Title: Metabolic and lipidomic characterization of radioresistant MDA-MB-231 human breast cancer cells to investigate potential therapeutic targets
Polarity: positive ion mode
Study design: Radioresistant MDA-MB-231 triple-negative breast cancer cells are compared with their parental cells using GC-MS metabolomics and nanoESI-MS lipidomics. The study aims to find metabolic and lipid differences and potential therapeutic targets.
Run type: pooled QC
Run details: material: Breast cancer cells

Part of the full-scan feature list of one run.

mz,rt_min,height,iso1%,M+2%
835.2,0.06,2.4e4,-,-
613.2,0.06,2.1e4,-,-
756.5,0.06,1.8e4,-,-
1055.9,0.06,2.0e4,-,-
706.4,0.06,2.0e4,-,-
593.1,0.06,2.4e4,-,-
799.4,0.06,2.2e4,-,-
725.4,0.06,2.0e4,-,-
734.4,0.07,2.9e4,-,-
680.2,0.07,2.3e4,-,-
775.7,0.07,2.0e4,-,-
597.0,0.07,1.9e4,-,-
608.9,0.07,2.9e4,-,-
808.6,0.07,2.9e4,-,-
774.7,0.07,2.3e4,-,-
1015.2,0.07,1.9e4,-,-
896.4,0.07,2.2e4,70,-
1168.4,0.07,2.2e4,-,-
812.4,0.07,1.9e4,-,-
768.5,0.07,3.6e4,-,-
576.1,0.07,2.7e4,-,-
748.5,0.07,2.6e4,-,-
782.5,0.07,3.0e4,65,-
593.6,0.07,2.7e4,-,-
598.8,0.07,2.1e4,-,-
626.7,0.07,2.1e4,-,-
834.9,0.08,2.2e4,60,-
1037.5,0.08,2.0e4,77,-
1038.2,0.08,1.9e4,-,-
960.2,0.08,1.9e4,-,-
593.8,0.08,2.3e4,-,-
1034.7,0.08,2.2e4,-,-
835.2,0.08,2.0e4,-,-
794.4,0.08,2.0e4,-,-
986.5,0.08,1.9e4,83,-
985.8,0.08,1.8e4,-,-
508.6,0.08,3.3e4,-,-
790.6,0.08,2.0e4,-,-
1034.0,0.08,2.0e4,-,-
763.2,0.08,1.9e4,66,-
1041.7,0.08,1.9e4,74,-
625.3,0.08,1.8e4,-,-
719.4,0.08,1.8e4,-,-
805.2,0.08,3.3e4,-,-
1036.3,0.08,2.8e4,-,-
1039.1,0.08,1.9e4,-,-
585.1,0.09,2.0e4,-,-
1057.9,0.09,1.8e4,-,-
733.1,0.09,2.2e4,-,-
1168.8,0.09,1.9e4,-,-
600.3,0.09,1.8e4,-,-
819.9,0.09,3.7e4,-,-
578.9,0.09,3.3e4,-,-
532.4,0.09,2.7e4,-,-
791.0,0.09,2.4e4,-,-
896.8,0.09,2.3e4,-,-
612.8,0.09,2.2e4,-,-
757.9,0.09,2.1e4,-,-
825.5,0.09,1.9e4,-,-
791.2,0.09,1.9e4,-,-
615.6,0.09,1.8e4,-,-
720.1,0.09,3.5e4,-,-
564.5,0.09,2.4e4,-,-
685.1,0.09,2.4e4,-,-
584.9,0.09,2.3e4,-,-
706.6,0.09,2.2e4,-,-
824.8,0.09,2.2e4,-,-
730.5,0.09,2.1e4,-,-
831.9,0.09,2.0e4,-,-
592.1,0.09,2.0e4,-,-
608.1,0.10,2.3e4,-,-
823.3,0.10,2.2e4,-,-
704.8,0.10,2.1e4,-,-
576.3,0.10,2.1e4,-,-
985.2,0.10,2.1e4,-,-
686.3,0.10,2.0e4,-,-
720.6,0.10,3.1e4,-,-
608.6,0.10,3.0e4,-,-
783.4,0.10,2.0e4,-,-
784.4,0.11,3.0e4,-,-
576.5,0.11,2.4e4,-,-
684.1,0.11,2.1e4,-,-
810.5,0.11,2.0e4,-,-
628.1,0.11,1.9e4,-,-
564.0,0.11,2.0e4,-,-
836.6,0.11,2.4e4,-,-
564.2,0.11,2.8e4,-,-
793.8,0.11,1.9e4,-,-
598.6,0.11,1.8e4,-,-
800.0,0.11,3.1e4,-,-
615.0,0.11,2.2e4,-,-
758.0,0.12,2.5e4,-,-
1168.7,0.12,2.1e4,-,-
811.4,0.12,1.9e4,-,-
1032.4,0.12,2.0e4,60,-
1071.7,0.12,2.0e4,-,-
813.4,0.12,1.9e4,-,-
590.7,0.12,1.8e4,-,-
782.6,0.12,3.1e4,-,-
718.5,0.12,2.3e4,-,-
799.8,0.12,2.3e4,-,-
704.3,0.12,2.2e4,-,-
776.9,0.12,1.9e4,-,-
1027.2,0.12,2.3e4,-,-
748.4,0.12,2.3e4,-,-
985.2,0.12,2.2e4,-,-
606.5,0.12,2.1e4,-,-
703.6,0.12,2.1e4,-,-
826.1,0.12,1.9e4,74,-
830.9,0.12,1.9e4,-,-
758.3,0.13,3.5e4,-,-
817.8,0.13,2.9e4,-,-
626.7,0.13,2.4e4,-,-
504.5,0.13,2.3e4,-,-
577.5,0.13,2.3e4,-,-
613.8,0.13,2.1e4,-,-
639.4,0.13,2.0e4,-,-
1014.6,0.13,2.0e4,-,-
1040.6,0.13,2.0e4,73,-
508.6,0.13,3.1e4,-,-
834.6,0.13,2.4e4,-,-
833.2,0.13,2.3e4,-,-
805.6,0.13,2.0e4,-,-
984.9,0.13,1.9e4,-,-
532.2,0.13,3.6e4,54,-
734.5,0.13,3.5e4,58,-
785.3,0.13,3.4e4,-,-
746.3,0.13,2.7e4,-,-
797.9,0.13,2.6e4,-,-
810.5,0.13,2.6e4,-,-
986.6,0.13,2.1e4,-,-
612.8,0.13,2.1e4,-,-
598.4,0.13,2.0e4,-,-
706.4,0.13,1.9e4,-,-
896.4,0.13,2.5e4,-,-
1169.4,0.13,2.2e4,-,-
777.0,0.13,2.1e4,-,-
612.0,0.13,2.0e4,-,-
676.0,0.13,1.8e4,-,-
579.0,0.13,3.5e4,59,-
610.1,0.13,3.2e4,-,-
806.3,0.13,2.7e4,-,-
593.9,0.13,2.4e4,-,-
632.8,0.13,2.2e4,-,-
616.5,0.13,2.2e4,-,-
687.3,0.13,2.0e4,-,-
768.6,0.13,1.9e4,-,-
776.4,0.14,2.2e4,-,-
676.3,0.14,2.0e4,-,-
784.0,0.14,2.0e4,-,-
836.3,0.14,2.0e4,-,-
687.0,0.14,1.9e4,-,-
820.0,0.14,3.8e4,-,-
799.4,0.14,2.1e4,-,-
895.0,0.14,2.5e4,-,-
748.4,0.14,2.5e4,53,-
614.0,0.14,2.2e4,-,-
754.5,0.14,2.1e4,-,-
798.2,0.14,2.0e4,-,-
839.8,0.14,1.9e4,-,-
758.3,0.14,3.6e4,-,-
733.6,0.14,3.2e4,-,-
774.5,0.14,2.7e4,-,-
1035.5,0.14,2.6e4,-,-
817.6,0.14,2.6e4,-,-
775.2,0.14,2.5e4,-,-
808.4,0.14,2.5e4,-,-
985.5,0.14,2.2e4,97,-
734.2,0.14,2.1e4,-,-
768.7,0.14,2.0e4,-,-
833.5,0.15,2.3e4,-,-
562.5,0.15,2.3e4,-,-
790.6,0.15,2.2e4,-,-
607.0,0.15,2.0e4,-,-
1034.4,0.15,2.0e4,-,-
1169.2,0.15,1.9e4,72,-
835.9,0.15,1.8e4,-,-
1014.3,0.15,3.1e4,-,-
796.2,0.15,2.6e4,-,-
532.4,0.15,2.6e4,-,-
1036.6,0.15,2.2e4,-,-
768.1,0.15,2.0e4,-,-
804.8,0.15,3.0e4,-,-
768.4,0.15,2.9e4,61,-
746.8,0.15,2.9e4,-,-
1046.1,0.15,2.8e4,-,-
733.8,0.15,2.7e4,-,-
612.8,0.15,2.7e4,-,-
744.5,0.15,2.1e4,-,-
643.3,0.15,2.0e4,-,-
593.8,0.15,1.9e4,-,-
735.8,0.15,1.9e4,-,-
600.7,0.15,1.8e4,-,-
773.3,0.15,1.8e4,-,-
721.3,0.16,3.0e4,-,-
686.1,0.16,2.0e4,-,-
585.1,0.16,2.2e4,-,-
592.4,0.16,2.7e4,-,-
985.3,0.16,2.7e4,-,-
577.3,0.16,2.3e4,-,-
809.2,0.16,2.3e4,-,-
835.7,0.16,2.3e4,-,-
612.0,0.16,2.2e4,-,-
1042.3,0.16,1.9e4,-,-
1072.8,0.16,1.9e4,-,-
840.4,0.16,1.8e4,-,-
820.4,0.16,3.7e4,-,-
762.2,0.16,3.5e4,-,-
610.8,0.16,3.4e4,-,-
719.5,0.16,2.0e4,-,-
606.6,0.16,1.9e4,-,-
775.8,0.16,1.8e4,-,-
730.5,0.16,2.1e4,-,-
625.7,0.16,2.0e4,-,-
630.6,0.16,1.9e4,-,-
895.7,0.17,3.3e4,-,-
720.7,0.17,3.1e4,-,-
825.1,0.17,2.6e4,-,-
1168.3,0.17,2.5e4,-,-
747.3,0.17,2.4e4,60,-
626.7,0.17,2.3e4,-,-
733.5,0.17,3.3e4,-,-
814.9,0.17,2.8e4,-,-
704.5,0.17,2.2e4,-,-
1043.3,0.17,1.9e4,-,-
895.3,0.17,2.4e4,-,-
757.9,0.17,2.4e4,-,-
794.4,0.17,2.1e4,-,-
805.9,0.17,2.0e4,-,-
1037.3,0.17,1.9e4,-,-
721.2,0.17,1.9e4,-,-
1040.0,0.17,1.8e4,-,-
563.4,0.17,3.5e4,-,-
816.7,0.17,3.4e4,-,-
592.9,0.17,3.2e4,-,-
824.9,0.17,2.5e4,-,-
823.2,0.17,2.2e4,-,-
565.3,0.17,2.1e4,-,-
592.0,0.17,1.9e4,-,-
762.5,0.17,3.6e4,-,-
748.5,0.17,2.3e4,71,-
833.1,0.17,2.0e4,-,-
640.1,0.17,2.0e4,-,-
686.9,0.17,2.0e4,-,-
816.8,0.18,3.3e4,-,-
615.0,0.18,2.8e4,-,-
671.3,0.18,2.1e4,-,-
735.6,0.18,2.0e4,-,-
591.5,0.18,1.9e4,-,-
782.5,0.18,3.2e4,-,-
792.3,0.18,2.7e4,-,-
832.5,0.18,2.6e4,-,-
625.9,0.18,2.4e4,-,-
641.0,0.18,2.1e4,-,-
831.4,0.18,2.0e4,-,-
775.9,0.18,2.0e4,-,-
774.2,0.18,2.0e4,-,-
1032.7,0.18,1.9e4,-,-
750.4,0.18,1.9e4,-,-
811.7,0.18,1.9e4,-,-
532.2,0.18,3.1e4,56,-
611.4,0.18,2.8e4,-,-
827.2,0.18,2.6e4,-,-
816.1,0.18,2.4e4,-,-
626.9,0.18,1.9e4,-,-
626.1,0.18,1.9e4,-,-
628.0,0.18,1.8e4,-,-
775.6,0.18,2.0e4,-,-
718.4,0.18,2.3e4,-,-
522.4,0.18,2.0e4,-,-
624.9,0.19,2.5e4,-,-
685.0,0.19,2.2e4,-,-
616.0,0.19,2.0e4,-,-
809.7,0.19,2.0e4,-,-
798.4,0.19,2.4e4,-,-
598.4,0.19,1.9e4,-,-
508.6,0.19,3.5e4,-,-
1014.5,0.19,3.4e4,-,-
733.6,0.19,2.5e4,-,-
826.3,0.19,2.2e4,-,-
1033.1,0.19,2.1e4,-,-
616.9,0.19,2.0e4,-,-
625.5,0.19,1.8e4,-,-
823.0,0.19,2.5e4,-,-
1072.0,0.19,2.4e4,-,-
615.6,0.19,1.9e4,-,-
694.0,0.19,3.5e4,-,-
734.6,0.19,3.4e4,-,-
822.7,0.19,2.7e4,-,-
703.4,0.19,2.3e4,-,-
945.0,0.19,1.8e4,-,-
732.2,0.20,3.2e4,-,-
578.5,0.20,3.0e4,-,-
1045.2,0.20,2.1e4,-,-
580.6,0.20,1.9e4,-,-
798.1,0.20,1.8e4,-,-
782.7,0.20,2.6e4,-,-
985.3,0.20,2.6e4,-,-
834.4,0.20,2.1e4,-,-
613.1,0.20,2.4e4,-,-
706.5,0.20,2.3e4,-,-
752.4,0.20,2.0e4,-,-
796.6,0.20,2.6e4,-,-
679.9,0.20,1.9e4,-,-
685.1,0.20,1.9e4,-,-
783.0,0.20,1.8e4,-,-
817.2,0.20,3.2e4,-,-
759.5,0.20,3.0e4,-,-
564.1,0.20,2.8e4,-,-
719.4,0.20,2.5e4,-,-
1071.0,0.20,2.2e4,-,-
834.9,0.20,2.2e4,-,-
600.7,0.20,2.0e4,-,-
814.0,0.20,2.0e4,-,-
747.5,0.21,2.2e4,-,-
686.0,0.21,1.8e4,-,-
532.1,0.21,3.7e4,-,-
595.3,0.21,3.6e4,-,-
820.1,0.21,3.5e4,77,-
627.0,0.21,2.9e4,-,-
810.5,0.21,2.6e4,-,-
828.9,0.21,2.3e4,63,-
735.5,0.21,1.9e4,-,-
671.1,0.21,1.9e4,-,-
768.4,0.21,2.8e4,65,-
606.9,0.21,2.6e4,-,-
480.6,0.21,1.9e4,-,-
675.9,0.21,1.9e4,-,-
578.9,0.21,3.4e4,-,-
758.2,0.21,3.3e4,-,-
508.6,0.21,2.9e4,-,-
564.2,0.21,2.5e4,-,-
1041.5,0.21,2.0e4,-,-
1037.6,0.21,2.0e4,-,-
836.2,0.21,1.9e4,79,-
504.6,0.21,2.7e4,-,-
823.9,0.21,2.2e4,-,-
579.4,0.22,2.7e4,-,-
1013.9,0.22,2.7e4,-,-
813.5,0.22,2.4e4,-,-
795.7,0.22,2.3e4,-,-
791.1,0.22,2.0e4,-,-
812.6,0.22,1.9e4,-,-
608.8,0.22,3.6e4,-,-
608.4,0.22,2.4e4,-,-
1034.2,0.22,2.4e4,-,-
1039.1,0.22,1.9e4,-,-
734.4,0.22,3.1e4,-,-
830.9,0.22,2.1e4,-,-
1033.4,0.22,1.9e4,-,-
756.6,0.22,1.8e4,-,-
733.8,0.22,2.8e4,-,-
565.2,0.22,2.1e4,-,-
797.3,0.22,2.1e4,-,-
831.5,0.22,2.0e4,-,-
641.2,0.22,1.8e4,-,-
577.0,0.22,3.6e4,-,-
1168.6,0.22,2.7e4,84,-
718.4,0.22,2.7e4,-,-
792.5,0.22,2.3e4,63,-
986.3,0.22,2.0e4,-,-
642.8,0.22,1.9e4,-,-
766.3,0.23,2.6e4,-,-
730.5,0.23,2.4e4,-,-
772.6,0.23,2.0e4,-,-
783.5,0.23,2.5e4,-,-
815.8,0.23,2.5e4,-,-
894.6,0.23,1.9e4,-,-
1042.1,0.23,1.9e4,84,-
585.3,0.23,1.8e4,-,-
897.4,0.23,1.8e4,-,-
734.6,0.23,3.4e4,46,-
562.9,0.23,3.4e4,-,-
1168.4,0.23,2.8e4,-,-
895.4,0.23,2.7e4,-,-
812.5,0.23,2.2e4,-,-
824.5,0.23,2.1e4,-,-
1170.4,0.23,2.0e4,-,-
531.8,0.23,1.9e4,-,-
777.0,0.23,1.9e4,-,-
759.7,0.23,3.3e4,-,-
704.4,0.23,2.7e4,-,-
799.9,0.24,3.4e4,-,-
721.3,0.24,2.7e4,-,-
537.2,0.24,2.3e4,-,-
1020.2,0.24,2.0e4,-,-
611.5,0.24,2.7e4,-,-
733.2,0.24,2.7e4,-,-
734.8,0.24,2.5e4,-,-
593.5,0.24,2.3e4,-,-
791.2,0.24,2.2e4,-,-
836.0,0.24,2.0e4,-,-
1056.1,0.24,1.9e4,-,-
706.5,0.24,2.5e4,-,-
718.7,0.24,2.2e4,-,-
814.3,0.24,2.1e4,-,-
640.7,0.24,2.0e4,-,-
610.1,0.24,3.5e4,-,-
776.3,0.24,2.3e4,-,-
686.0,0.24,1.8e4,-,-
